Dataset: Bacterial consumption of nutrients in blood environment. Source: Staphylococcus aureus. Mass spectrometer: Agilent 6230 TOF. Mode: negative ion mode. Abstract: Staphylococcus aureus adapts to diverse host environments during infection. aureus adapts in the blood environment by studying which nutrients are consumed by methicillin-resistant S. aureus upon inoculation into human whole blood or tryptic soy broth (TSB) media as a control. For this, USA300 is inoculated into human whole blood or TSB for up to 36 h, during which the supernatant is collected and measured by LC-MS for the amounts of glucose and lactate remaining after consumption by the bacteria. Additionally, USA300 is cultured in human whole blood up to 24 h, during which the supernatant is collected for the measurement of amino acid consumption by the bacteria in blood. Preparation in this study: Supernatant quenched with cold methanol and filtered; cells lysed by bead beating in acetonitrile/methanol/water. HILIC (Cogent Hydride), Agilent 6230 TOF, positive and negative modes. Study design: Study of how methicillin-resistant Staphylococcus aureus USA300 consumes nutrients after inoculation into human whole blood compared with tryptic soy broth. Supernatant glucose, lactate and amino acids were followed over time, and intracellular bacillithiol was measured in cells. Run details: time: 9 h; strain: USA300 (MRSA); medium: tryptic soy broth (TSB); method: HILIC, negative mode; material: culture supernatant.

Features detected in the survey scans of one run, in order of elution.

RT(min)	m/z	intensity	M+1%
12.31	829.386	6.9e3	51
12.31	267.121	6.7e3	-
12.33	236.968	7.0e3	-
12.34	116.927	8.1e3	-
12.34	483.199	7.0e3	46
12.34	543.286	6.1e3	-
12.34	762.350	5.4e3	-
12.36	134.889	3.1e4	12
12.36	735.295	2.7e4	38
12.36	745.324	1.2e4	50
12.36	793.253	7.2e3	47
12.36	937.415	6.7e3	-
12.36	524.225	6.4e3	-
12.36	813.308	6.0e3	42
12.36	803.282	5.4e3	62
12.36	137.008	5.3e3	-
12.38	915.435	8.4e3	55
12.38	775.302	7.8e3	44
12.38	797.281	6.1e3	-
12.41	132.867	4.1e4	-
12.41	257.818	2.7e4	-
12.41	197.807	1.1e4	-
12.41	259.815	9.6e3	-
12.41	195.810	8.9e3	-
12.43	309.086	2.5e4	17
12.43	387.102	2.0e4	21
12.43	1080.603	1.5e4	68
12.43	182.030	6.3e3	-
12.43	199.804	5.8e3	-
12.43	1138.564	5.6e3	59
12.44	158.845	4.1e4	-
12.44	255.821	2.6e4	-
12.44	166.832	2.2e4	14
12.44	136.863	1.8e4	-
12.44	238.858	1.7e4	-
12.44	163.895	1.3e4	-
12.44	205.839	9.9e3	-
12.44	207.835	8.8e3	-
12.44	153.867	8.7e3	-
12.44	155.865	6.9e3	-
12.49	83.975	9.7e3	-
12.49	232.928	7.6e3	-
12.51	502.244	4.1e4	23
12.51	310.151	1.7e4	25
12.51	826.404	9.4e3	51
12.51	264.145	6.5e3	-
12.53	357.039	1.5e4	-
12.53	429.166	5.8e3	-
12.53	521.247	5.7e3	-
12.54	630.345	2.9e4	-
12.54	652.328	1.3e4	-
12.54	420.200	5.7e3	-
12.56	771.373	1.3e4	47
12.58	164.945	3.6e4	-
12.58	155.011	2.7e4	-
12.58	441.053	6.6e3	-
12.58	137.004	6.0e3	-
12.58	592.282	5.5e3	-
12.58	540.190	5.4e3	-
12.59	335.057	3.1e4	14
12.59	460.222	2.7e4	25
12.59	263.096	2.3e4	-
12.59	413.065	2.1e4	20
12.59	491.082	1.8e4	17
12.59	98.957	1.4e4	-
12.59	615.188	9.6e3	33
12.59	537.172	9.3e3	-
12.59	539.170	5.6e3	-
12.59	518.183	5.3e3	-
12.61	129.975	1.0e4	-
12.61	353.008	8.6e3	-
12.61	355.005	8.4e3	-
12.61	306.926	8.3e3	-
12.61	1037.990	6.9e3	-
12.61	222.901	6.6e3	-
12.62	375.064	9.8e3	-
12.62	232.932	8.2e3	-
12.62	1021.623	6.7e3	-
12.64	475.190	8.8e3	-
12.66	743.330	7.2e3	-
12.66	316.946	5.6e3	-
12.67	498.177	7.4e3	-
12.67	670.357	6.8e3	-
12.67	499.170	5.3e3	-
12.69	660.807	3.6e4	74
12.69	671.799	2.5e4	72
12.69	682.790	1.5e4	65
12.69	589.278	1.1e4	85
12.69	134.889	1.1e4	-
12.69	1179.564	7.9e3	-
12.69	693.781	7.8e3	61
12.69	600.269	5.2e3	-
12.72	291.120	3.5e4	-
12.72	444.209	1.9e4	-
12.72	845.372	7.0e3	-
12.74	515.319	4.7e4	32
12.74	823.392	2.4e4	55
12.74	892.396	2.3e4	41
12.74	674.324	1.8e4	41
12.74	581.304	1.5e4	46
